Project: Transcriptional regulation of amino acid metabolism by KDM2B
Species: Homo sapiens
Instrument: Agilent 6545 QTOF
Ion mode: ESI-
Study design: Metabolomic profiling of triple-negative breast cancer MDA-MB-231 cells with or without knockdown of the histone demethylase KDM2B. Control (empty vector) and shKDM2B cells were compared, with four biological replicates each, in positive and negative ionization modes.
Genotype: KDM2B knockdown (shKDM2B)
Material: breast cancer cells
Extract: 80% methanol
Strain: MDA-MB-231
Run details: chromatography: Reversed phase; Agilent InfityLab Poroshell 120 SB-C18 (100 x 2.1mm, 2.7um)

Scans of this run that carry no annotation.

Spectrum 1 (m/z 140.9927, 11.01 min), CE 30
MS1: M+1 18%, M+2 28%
#M/Z, I
67.5297, 100
88.9135, 81
89.4591, 78
109.5945, 82

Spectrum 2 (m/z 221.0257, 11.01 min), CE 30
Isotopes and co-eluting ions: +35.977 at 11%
#M/Z, I
89.0042, 27
131.0123, 13
154.9914, 32
174.0236, 34
175.0192, 100
176.0185, 12
180.9923, 9
185.8743, 11
192.9874, 7
200.9970, 9

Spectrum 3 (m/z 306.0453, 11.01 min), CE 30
#M/Z, I
130.0168, 14
131.0123, 22
173.0271, 15
174.0222, 86
175.0193, 100
244.0264, 13
262.0376, 17
287.0385, 21
288.0334, 66
289.0330, 19

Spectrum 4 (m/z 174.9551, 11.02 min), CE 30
#M/Z, I
118.9646, 10
146.9609, 100
154.9917, 7
160.9760, 6
174.9557, 12

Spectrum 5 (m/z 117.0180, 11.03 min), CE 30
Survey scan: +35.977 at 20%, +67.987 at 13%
#M/Z, I
58.9171, 34
64.0801, 38
72.0944, 55
73.0277, 100
99.9243, 76

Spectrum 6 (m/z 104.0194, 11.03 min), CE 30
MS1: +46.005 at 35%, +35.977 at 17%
#M/Z, I
60.1748, 43
62.7217, 49
70.9335, 43
71.9738, 100
72.3868, 48
97.6796, 51

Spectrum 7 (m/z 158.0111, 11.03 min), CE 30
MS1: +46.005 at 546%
#M/Z, I
89.0233, 5
92.9947, 9
97.0644, 7
102.9879, 10
113.0601, 10
114.9875, 19
129.0199, 11
130.0166, 100
131.0122, 97
158.0107, 24

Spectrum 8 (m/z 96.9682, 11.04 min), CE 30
#M/Z, I
78.9574, 100
79.9556, 8

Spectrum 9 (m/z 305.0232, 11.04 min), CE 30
#M/Z, I
130.0154, 15
173.0271, 43
174.0243, 100
175.0193, 53
244.9830, 17
262.0378, 13
264.9909, 15
286.0409, 15
287.0396, 54
288.0339, 38

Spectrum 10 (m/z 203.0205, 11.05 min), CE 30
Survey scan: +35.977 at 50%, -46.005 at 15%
#M/Z, I
116.9947, 6
129.0199, 7
130.0167, 22
131.0123, 2
157.0152, 34
158.0108, 100
174.0247, 4
182.9878, 10

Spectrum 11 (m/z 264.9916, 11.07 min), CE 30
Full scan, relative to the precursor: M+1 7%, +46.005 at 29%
#M/Z, I
68.9943, 44
112.9838, 100
130.9911, 42
133.0163, 13
190.0643, 13
194.9892, 31
216.9876, 10
219.1009, 82
244.9830, 16
264.9906, 22

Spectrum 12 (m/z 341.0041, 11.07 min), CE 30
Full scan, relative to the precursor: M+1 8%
#M/Z, I
83.0559, 3
165.8109, 3
216.9900, 74
236.9965, 100
240.9882, 4
257.0028, 14
260.9757, 7
280.9838, 13

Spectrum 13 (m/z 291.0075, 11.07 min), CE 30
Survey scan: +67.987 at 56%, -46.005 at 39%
#M/Z, I
130.0162, 38
131.0121, 53
145.0285, 24
186.9992, 100
204.9881, 24
207.0037, 39
218.0311, 17
230.9883, 19
250.9943, 16
270.9797, 21

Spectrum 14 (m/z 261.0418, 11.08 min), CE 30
#M/Z, I
129.0198, 25
130.0166, 100
131.0123, 62
216.0384, 2
217.0357, 15
218.0308, 26
219.0263, 4
243.0305, 9
244.0289, 8
261.0431, 9

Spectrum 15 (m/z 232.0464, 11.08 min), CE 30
#M/Z, I
68.9943, 5
87.0052, 6
101.0036, 5
102.0035, 10
190.9915, 5
202.0634, 4
204.9909, 4
210.9993, 7
212.9960, 6
232.0475, 100

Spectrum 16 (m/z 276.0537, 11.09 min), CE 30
#M/Z, I
130.0154, 69
131.0124, 100
144.0314, 30
145.0284, 48
192.9874, 30
232.0474, 24
233.0428, 16
236.9969, 8
258.0415, 7
276.0550, 8

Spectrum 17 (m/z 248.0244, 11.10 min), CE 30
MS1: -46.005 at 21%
#M/Z, I
130.0167, 17
130.9911, 76
174.0243, 46
175.0190, 37
202.0173, 67
203.0147, 44
217.0328, 27
218.0311, 100
219.0266, 50
228.9901, 36

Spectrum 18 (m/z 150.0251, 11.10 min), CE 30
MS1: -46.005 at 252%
#M/Z, I
98.9958, 9
104.0195, 57
105.0158, 100
127.1663, 8
130.0167, 26
131.0123, 27

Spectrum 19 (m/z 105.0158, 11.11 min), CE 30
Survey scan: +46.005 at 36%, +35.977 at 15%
#M/Z, I
51.0448, 42
52.5646, 36
59.0305, 37
70.4890, 100
97.7226, 45

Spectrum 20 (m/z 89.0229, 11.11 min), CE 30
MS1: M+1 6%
#M/Z, I
57.9206, 4
64.6768, 3
66.7015, 4
71.0123, 4
73.2169, 4
76.6317, 5
89.0233, 100

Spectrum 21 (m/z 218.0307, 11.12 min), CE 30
#M/Z, I
86.0086, 2
87.0051, 6
144.0314, 1
170.9857, 1
172.0279, 3
173.0245, 3
198.9984, 1
200.0196, 2
201.0159, 1
218.0311, 100

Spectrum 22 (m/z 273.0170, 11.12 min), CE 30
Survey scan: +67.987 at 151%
#M/Z, I
129.0199, 31
130.0167, 21
169.0074, 78
186.9995, 15
189.0142, 27
192.9899, 19
204.9881, 23
212.9968, 35
232.9858, 100
252.9901, 33

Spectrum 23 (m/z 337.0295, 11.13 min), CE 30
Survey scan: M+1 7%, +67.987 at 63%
#M/Z, I
127.9562, 14
193.0077, 63
204.9881, 25
213.0141, 69
232.9825, 100
233.9874, 14
236.9969, 19
252.9901, 32
256.9832, 27
276.9927, 24

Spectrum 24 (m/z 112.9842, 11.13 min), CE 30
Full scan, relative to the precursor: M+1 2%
#M/Z, I
68.9943, 100
74.9237, 2
112.9849, 4

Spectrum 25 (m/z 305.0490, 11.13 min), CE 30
#M/Z, I
130.0154, 18
173.0266, 43
174.0242, 100
175.0191, 52
220.9830, 13
244.9826, 22
262.0385, 14
264.9901, 15
287.0395, 58
288.0332, 40

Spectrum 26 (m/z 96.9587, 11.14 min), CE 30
#M/Z, I
72.3021, 1
78.9574, 73
79.9559, 5
96.9584, 100

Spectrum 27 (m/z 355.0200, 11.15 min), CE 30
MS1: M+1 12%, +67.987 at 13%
#M/Z, I
190.9915, 7
204.9885, 32
210.9999, 51
231.0054, 100
232.0073, 8
242.9877, 8
251.0101, 43
270.9797, 21
274.9968, 10
312.0357, 6

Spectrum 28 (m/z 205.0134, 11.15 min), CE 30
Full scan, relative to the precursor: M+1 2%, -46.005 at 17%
#M/Z, I
130.0153, 10
131.0123, 24
158.0109, 39
159.0084, 100
161.0218, 2
164.9956, 2
175.0194, 3

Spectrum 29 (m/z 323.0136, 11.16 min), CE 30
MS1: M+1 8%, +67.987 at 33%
#M/Z, I
178.9927, 14
192.9899, 25
198.9980, 91
216.9874, 19
219.0053, 100
222.9813, 15
239.0147, 36
242.9877, 15
262.9948, 28
282.9787, 36

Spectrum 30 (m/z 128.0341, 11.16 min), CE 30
#M/Z, I
55.3183, 39
72.1223, 66
77.7093, 39
82.3625, 40
87.7045, 43
97.7226, 42
102.9651, 35
128.0344, 100

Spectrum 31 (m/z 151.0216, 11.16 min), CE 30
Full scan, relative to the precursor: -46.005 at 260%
#M/Z, I
104.0196, 12
105.0157, 100
122.9514, 12
131.0123, 33

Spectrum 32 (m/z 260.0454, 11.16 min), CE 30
#M/Z, I
128.0235, 5
129.0198, 60
130.0167, 100
131.0123, 26
216.0384, 9
217.0358, 29
218.0309, 9
242.0345, 7
243.0307, 12
260.0463, 6

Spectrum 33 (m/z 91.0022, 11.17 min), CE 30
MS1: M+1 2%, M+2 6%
#M/Z, I
53.2468, 99
53.4771, 99
55.3777, 93
65.8865, 99
66.8397, 100
75.8268, 97

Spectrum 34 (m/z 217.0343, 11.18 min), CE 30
#M/Z, I
86.0086, 7
87.0051, 6
144.0314, 1
171.0303, 1
172.0275, 4
176.9971, 1
197.0032, 2
199.0224, 2
200.0195, 4
217.0329, 100

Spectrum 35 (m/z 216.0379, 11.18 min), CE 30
#M/Z, I
85.0125, 3
86.0085, 10
87.0052, 5
131.0123, 4
171.0303, 5
176.9949, 4
194.9888, 3
197.0032, 7
199.0224, 6
216.0386, 100

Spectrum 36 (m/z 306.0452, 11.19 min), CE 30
#M/Z, I
130.0168, 12
131.0123, 21
174.0222, 91
175.0193, 100
244.0262, 12
262.0389, 18
266.9867, 16
287.0389, 24
288.0338, 62
289.0330, 22

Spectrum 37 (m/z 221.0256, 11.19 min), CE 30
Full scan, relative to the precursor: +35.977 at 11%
#M/Z, I
89.0034, 15
92.9947, 8
131.0123, 20
137.0005, 10
154.9915, 38
174.0241, 33
175.0192, 100
180.9900, 10
191.0141, 9
200.9970, 9

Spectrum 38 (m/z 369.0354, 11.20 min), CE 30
#M/Z, I
112.9849, 10
178.9905, 13
198.9984, 20
205.0076, 34
216.9905, 31
225.0128, 66
244.9826, 100
248.9998, 12
260.9997, 11
264.9929, 73

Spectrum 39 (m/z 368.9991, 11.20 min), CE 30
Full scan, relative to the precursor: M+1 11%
#M/Z, I
79.0920, 11
198.9984, 12
205.0075, 65
216.9905, 28
225.0129, 62
232.9858, 15
236.9934, 14
244.9836, 100
264.9916, 83
284.9979, 20

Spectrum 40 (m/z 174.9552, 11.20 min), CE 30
#M/Z, I
118.9648, 11
146.9592, 100
154.9915, 6
160.9754, 7
174.9555, 13

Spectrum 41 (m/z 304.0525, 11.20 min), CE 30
#M/Z, I
130.0167, 17
173.0270, 100
174.0221, 97
175.0193, 17
216.9874, 24
220.9830, 16
244.9823, 29
264.9924, 21
286.0413, 39
287.0396, 77

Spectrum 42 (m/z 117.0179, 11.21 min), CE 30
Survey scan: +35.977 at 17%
#M/Z, I
72.0927, 49
73.0277, 100
99.9243, 73

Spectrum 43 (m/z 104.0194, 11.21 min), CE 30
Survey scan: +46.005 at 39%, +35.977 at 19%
#M/Z, I
50.3426, 25
69.9921, 100
75.6842, 21
97.7236, 28

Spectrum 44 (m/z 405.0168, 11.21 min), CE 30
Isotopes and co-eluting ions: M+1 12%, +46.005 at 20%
#M/Z, I
72.9408, 13
240.9878, 66
260.9960, 100
281.0021, 64
301.0125, 13

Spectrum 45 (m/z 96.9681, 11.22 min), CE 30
#M/Z, I
78.9574, 100
79.9557, 7

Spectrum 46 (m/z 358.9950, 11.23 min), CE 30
#M/Z, I
130.0153, 5
232.0743, 4
235.0195, 5
254.9861, 100
255.9897, 5
274.9925, 6
291.2836, 4
314.0319, 6
315.0266, 5
346.9596, 4

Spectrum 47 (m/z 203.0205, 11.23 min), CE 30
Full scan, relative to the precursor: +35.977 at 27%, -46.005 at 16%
#M/Z, I
116.9946, 3
129.0197, 7
130.0153, 18
140.1144, 7
157.0153, 33
158.0108, 100
174.0239, 3
182.9878, 6
184.1058, 6

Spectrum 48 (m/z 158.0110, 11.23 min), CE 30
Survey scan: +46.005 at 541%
#M/Z, I
86.9921, 5
92.9938, 6
97.0644, 5
102.9879, 11
111.0974, 3
114.9875, 12
129.0199, 12
130.0167, 98
131.0124, 100
158.0110, 27

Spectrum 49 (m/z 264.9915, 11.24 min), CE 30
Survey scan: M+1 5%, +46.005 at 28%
#M/Z, I
68.9943, 47
112.9838, 100
130.9911, 43
133.0164, 26
194.9888, 36
204.9909, 14
216.9878, 19
219.1009, 30
244.9830, 31
264.9910, 38

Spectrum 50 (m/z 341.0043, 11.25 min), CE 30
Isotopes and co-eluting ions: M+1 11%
#M/Z, I
214.9943, 4
216.9904, 72
217.9914, 5
232.9858, 5
236.9965, 100
237.9967, 4
240.9918, 4
257.0024, 24
260.9757, 5
280.9883, 8

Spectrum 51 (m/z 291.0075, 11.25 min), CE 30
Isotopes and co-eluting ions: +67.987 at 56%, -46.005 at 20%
#M/Z, I
130.0167, 38
131.0126, 37
145.0285, 24
186.9991, 100
204.9877, 27
207.0040, 65
230.9883, 14
250.9928, 26
261.0397, 13
270.9797, 17

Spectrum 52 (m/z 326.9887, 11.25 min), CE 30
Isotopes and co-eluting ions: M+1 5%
#M/Z, I
72.9390, 3
92.9939, 3
97.9797, 3
134.0231, 11
238.9923, 5
242.9874, 100
246.9810, 3
266.9870, 20
286.9935, 9

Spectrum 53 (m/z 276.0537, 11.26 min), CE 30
#M/Z, I
130.0166, 61
131.0122, 100
144.0314, 32
145.0285, 44
192.9901, 23
231.0516, 6
232.0470, 24
233.0426, 16
258.0454, 7
276.0550, 7

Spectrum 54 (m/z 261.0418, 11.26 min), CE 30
#M/Z, I
129.0197, 25
130.0166, 100
131.0122, 62
216.0384, 3
217.0329, 16
218.0310, 26
219.0272, 4
243.0308, 9
244.0258, 10
261.0395, 10

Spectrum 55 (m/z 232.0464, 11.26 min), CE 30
#M/Z, I
68.9943, 4
87.0052, 7
101.0036, 4
102.0036, 8
164.9957, 4
190.9915, 7
193.0077, 4
204.9881, 5
210.9993, 8
232.0475, 100

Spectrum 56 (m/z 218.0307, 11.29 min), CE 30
#M/Z, I
86.0085, 2
87.0052, 6
131.0123, 1
172.0276, 2
173.0245, 3
178.9904, 1
198.9984, 1
200.0196, 2
201.0159, 1
218.0311, 100

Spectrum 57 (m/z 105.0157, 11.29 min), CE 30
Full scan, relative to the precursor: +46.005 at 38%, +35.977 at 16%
#M/Z, I
57.0541, 100
72.5887, 91
74.3774, 83
75.6199, 82
83.2213, 82
90.4316, 81
103.3178, 80

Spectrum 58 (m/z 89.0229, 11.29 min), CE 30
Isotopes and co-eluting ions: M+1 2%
#M/Z, I
52.4946, 4
55.0671, 4
57.4478, 5
65.1720, 5
70.6808, 5
72.1467, 5
89.0232, 100

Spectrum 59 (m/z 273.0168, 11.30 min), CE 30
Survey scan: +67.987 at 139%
#M/Z, I
129.0199, 31
130.0153, 26
164.9957, 14
169.0071, 44
189.0117, 15
192.9925, 16
204.9881, 20
212.9960, 19
232.9825, 100
252.9890, 34

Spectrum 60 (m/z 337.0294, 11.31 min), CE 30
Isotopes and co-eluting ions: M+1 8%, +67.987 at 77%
#M/Z, I
193.0077, 39
204.9881, 31
213.0137, 46
216.9905, 17
232.9823, 100
236.9969, 18
252.9901, 22
256.9832, 31
276.9884, 19
297.0010, 17

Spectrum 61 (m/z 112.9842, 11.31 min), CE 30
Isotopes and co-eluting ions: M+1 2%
#M/Z, I
68.9942, 100
97.7236, 5
112.9849, 5

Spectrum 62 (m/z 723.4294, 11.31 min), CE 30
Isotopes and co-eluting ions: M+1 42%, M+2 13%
#M/Z, I
57.0329, 6
73.0278, 100
75.0438, 8
95.0492, 4
113.0590, 23
150.0906, 8
152.1077, 5
190.1233, 5
208.1328, 11
314.1956, 6

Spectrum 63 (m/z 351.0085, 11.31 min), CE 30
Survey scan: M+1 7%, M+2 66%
#M/Z, I
187.0164, 14
198.9984, 13
207.0242, 24
218.0311, 26
219.0265, 50
226.9917, 64
246.9997, 100
267.0087, 33
290.9915, 13
310.9979, 12

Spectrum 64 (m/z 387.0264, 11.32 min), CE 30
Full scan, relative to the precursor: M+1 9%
#M/Z, I
59.0120, 8
147.1318, 9
216.9905, 24
222.9979, 49
243.0053, 100
254.9865, 26
263.0117, 67
282.9825, 54
284.0874, 9
302.9887, 11

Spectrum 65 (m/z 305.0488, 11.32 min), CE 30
#M/Z, I
120.0439, 23
130.0152, 17
173.0271, 38
174.0222, 100
175.0191, 42
244.9825, 24
262.0381, 16
264.9909, 19
287.0394, 49
288.0341, 40

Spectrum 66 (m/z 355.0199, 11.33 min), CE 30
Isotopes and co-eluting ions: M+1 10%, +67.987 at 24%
#M/Z, I
190.9915, 8
204.9884, 32
210.9990, 50
231.0046, 100
232.0073, 7
251.0139, 35
254.9865, 14
270.9797, 13
274.9968, 11
295.0061, 8

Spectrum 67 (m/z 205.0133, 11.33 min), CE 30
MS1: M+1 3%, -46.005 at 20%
#M/Z, I
130.0166, 11
131.0123, 25
158.0109, 35
159.0084, 100
175.0191, 3

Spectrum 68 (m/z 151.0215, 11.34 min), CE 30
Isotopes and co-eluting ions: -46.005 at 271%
#M/Z, I
104.0196, 19
105.0157, 100
130.0167, 10
131.0123, 19

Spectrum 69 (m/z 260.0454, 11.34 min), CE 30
#M/Z, I
128.0236, 5
129.0198, 59
130.0153, 100
131.0122, 26
216.0386, 10
217.0358, 26
218.0307, 10
242.0346, 7
243.0306, 12
260.0473, 8

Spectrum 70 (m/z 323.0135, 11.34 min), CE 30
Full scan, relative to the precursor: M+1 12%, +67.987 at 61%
#M/Z, I
130.9910, 21
178.9927, 16
192.9880, 42
198.9986, 100
216.9905, 23
219.0051, 89
239.0099, 35
242.9877, 26
262.9948, 15
282.9825, 40

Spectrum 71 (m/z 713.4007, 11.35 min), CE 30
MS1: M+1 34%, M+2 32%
#M/Z, I
62.6309, 51
71.5448, 100
94.4491, 49
108.8550, 65
122.2625, 50
177.7590, 54
205.7502, 51
236.6616, 49

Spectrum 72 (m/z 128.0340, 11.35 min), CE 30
#M/Z, I
89.4944, 39
92.9675, 44
95.1944, 38
103.7344, 42
128.0344, 100

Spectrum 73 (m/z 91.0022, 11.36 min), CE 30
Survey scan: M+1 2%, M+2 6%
#M/Z, I
70.1440, 100

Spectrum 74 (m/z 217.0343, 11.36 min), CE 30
#M/Z, I
86.0086, 8
87.0051, 6
130.0153, 1
144.0314, 1
171.0303, 1
172.0275, 4
197.0032, 1
199.0223, 2
200.0191, 3
217.0329, 100

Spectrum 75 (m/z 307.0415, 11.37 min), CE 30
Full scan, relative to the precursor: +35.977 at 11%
#M/Z, I
131.0122, 20
174.0222, 38
175.0193, 100
216.9908, 15
245.0231, 11
263.0349, 16
266.9876, 40
286.9935, 11
288.0336, 33
289.0331, 42

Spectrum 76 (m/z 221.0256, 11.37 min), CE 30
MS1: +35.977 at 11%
#M/Z, I
89.0042, 14
130.0153, 7
131.0123, 12
154.9915, 29
174.0238, 28
175.0191, 100
176.0185, 8
185.8743, 7
191.0141, 7
200.9970, 8

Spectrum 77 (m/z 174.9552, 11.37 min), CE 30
#M/Z, I
118.9646, 8
146.9608, 100
147.9631, 2
154.9914, 6
160.9753, 5
174.9553, 13

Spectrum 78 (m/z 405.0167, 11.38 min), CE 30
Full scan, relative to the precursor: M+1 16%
#M/Z, I
64.9381, 7
72.0962, 16
227.2646, 8
231.0083, 8
240.9875, 56
254.9865, 10
260.9959, 100
274.7504, 8
281.0020, 73
301.0125, 9

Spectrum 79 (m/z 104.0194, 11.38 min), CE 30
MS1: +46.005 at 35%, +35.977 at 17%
#M/Z, I
51.2686, 81
70.1518, 89
74.3306, 93
77.5051, 84
80.5160, 87
83.0444, 100

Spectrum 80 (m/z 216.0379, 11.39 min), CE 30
#M/Z, I
85.0125, 4
86.0085, 10
87.0052, 3
171.0303, 3
185.1170, 3
194.9863, 5
197.0032, 7
198.0248, 3
199.0224, 6
216.0385, 100

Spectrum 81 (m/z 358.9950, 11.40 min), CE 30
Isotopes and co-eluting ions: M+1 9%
#M/Z, I
230.9883, 2
232.9858, 3
250.9943, 3
254.9863, 100
255.9897, 6
274.9911, 9
278.9886, 8
298.9967, 4
314.0319, 5
318.9825, 3

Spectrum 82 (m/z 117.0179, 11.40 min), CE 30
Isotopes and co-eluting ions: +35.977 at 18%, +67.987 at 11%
#M/Z, I
73.0283, 100
96.9330, 31
99.9243, 58

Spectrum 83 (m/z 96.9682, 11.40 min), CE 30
#M/Z, I
78.9574, 100
79.9558, 7

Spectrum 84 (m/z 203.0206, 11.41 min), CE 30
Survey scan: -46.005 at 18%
#M/Z, I
116.9946, 2
129.0198, 9
130.0153, 22
131.0123, 2
157.0153, 35
158.0108, 100
173.0270, 2
174.0241, 3
182.9855, 4

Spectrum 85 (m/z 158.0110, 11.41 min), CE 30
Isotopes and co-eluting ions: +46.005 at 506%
#M/Z, I
89.0233, 6
92.9947, 5
97.0644, 5
102.9869, 13
113.0589, 6
114.9875, 15
129.0199, 7
130.0166, 100
131.0122, 97
158.0109, 24

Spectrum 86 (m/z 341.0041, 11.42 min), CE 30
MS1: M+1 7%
#M/Z, I
216.9904, 62
232.9824, 4
236.9966, 100
238.0002, 4
240.9882, 5
254.9865, 5
257.0036, 16
260.9757, 5
280.9838, 7
300.9927, 8

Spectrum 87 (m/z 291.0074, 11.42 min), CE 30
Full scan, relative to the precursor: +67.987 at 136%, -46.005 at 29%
#M/Z, I
130.0164, 53
131.0121, 62
145.0285, 30
186.9994, 100
204.9881, 25
207.0040, 35
218.0311, 21
230.9883, 21
250.9943, 24
271.0009, 20

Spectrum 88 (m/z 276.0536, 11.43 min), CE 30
#M/Z, I
130.0152, 69
131.0123, 100
144.0314, 33
145.0284, 50
192.9901, 16
232.0476, 30
233.0434, 17
254.9858, 10
258.0441, 9
276.0543, 9

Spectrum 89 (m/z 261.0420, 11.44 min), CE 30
#M/Z, I
129.0198, 26
130.0167, 100
131.0123, 61
216.0381, 2
217.0358, 16
218.0309, 25
219.0267, 4
243.0302, 8
244.0291, 8
261.0431, 8

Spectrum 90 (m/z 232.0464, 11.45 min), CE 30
#M/Z, I
70.0454, 6
87.0052, 4
101.0036, 5
102.0036, 6
166.9917, 5
190.9915, 4
204.9881, 4
210.9993, 6
212.9989, 4
232.0475, 100

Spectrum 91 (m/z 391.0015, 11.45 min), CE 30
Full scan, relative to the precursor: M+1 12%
#M/Z, I
104.9730, 6
216.9874, 12
266.9874, 100
286.9920, 27
350.9911, 8

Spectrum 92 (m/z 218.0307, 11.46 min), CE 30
#M/Z, I
86.0086, 3
87.0051, 6
144.0314, 1
145.0285, 1
172.0273, 3
173.0243, 3
198.9984, 1
200.0194, 2
201.0159, 2
218.0311, 100

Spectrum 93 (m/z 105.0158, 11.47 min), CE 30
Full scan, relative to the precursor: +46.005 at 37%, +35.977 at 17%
#M/Z, I
57.3521, 19
63.9499, 19
70.3149, 100
73.8220, 18
80.6677, 19
81.6713, 20
84.6590, 20
87.9543, 19
97.7226, 25

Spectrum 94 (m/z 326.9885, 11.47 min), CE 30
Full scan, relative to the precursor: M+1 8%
#M/Z, I
70.0087, 18
92.9947, 5
203.0121, 5
216.9874, 6
242.9876, 100
243.9895, 5
262.9948, 5
266.9873, 33
286.9935, 12
307.0052, 4

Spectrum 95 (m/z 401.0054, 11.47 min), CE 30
#M/Z, I
217.0087, 35
228.9901, 29
237.0142, 48
248.9960, 35
256.9824, 74
276.9919, 100
296.9962, 60
358.0374, 24
383.0374, 43
384.0348, 31

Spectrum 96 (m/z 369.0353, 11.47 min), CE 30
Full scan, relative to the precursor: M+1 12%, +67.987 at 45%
#M/Z, I
178.9927, 13
198.9984, 10
205.0076, 29
216.9905, 24
225.0128, 41
234.9990, 8
244.9826, 85
264.9919, 100
265.9936, 9
284.9979, 27

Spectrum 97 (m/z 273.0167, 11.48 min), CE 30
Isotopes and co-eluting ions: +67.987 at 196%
#M/Z, I
128.0235, 13
129.0197, 36
130.0167, 25
143.0348, 15
169.0079, 63
189.0142, 22
204.9881, 18
212.9960, 24
232.9823, 100
252.9894, 68

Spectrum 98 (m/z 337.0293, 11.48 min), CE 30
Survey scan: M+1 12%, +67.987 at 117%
#M/Z, I
75.0438, 21
186.9970, 15
193.0077, 38
204.9881, 33
213.0134, 62
232.9854, 100
237.0004, 14
252.9901, 32
256.9832, 38
276.9884, 27

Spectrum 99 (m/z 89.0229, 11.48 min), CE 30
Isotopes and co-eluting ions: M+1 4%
#M/Z, I
55.5230, 4
56.9162, 4
59.0125, 4
69.8097, 4
71.6673, 9
76.8376, 4
89.0232, 100

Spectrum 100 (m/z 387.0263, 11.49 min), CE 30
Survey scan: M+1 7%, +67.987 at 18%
#M/Z, I
94.9938, 9
154.9915, 9
216.9874, 23
222.9974, 58
243.0059, 100
254.9865, 16
263.0117, 72
282.9825, 42
286.9935, 13
307.0001, 14
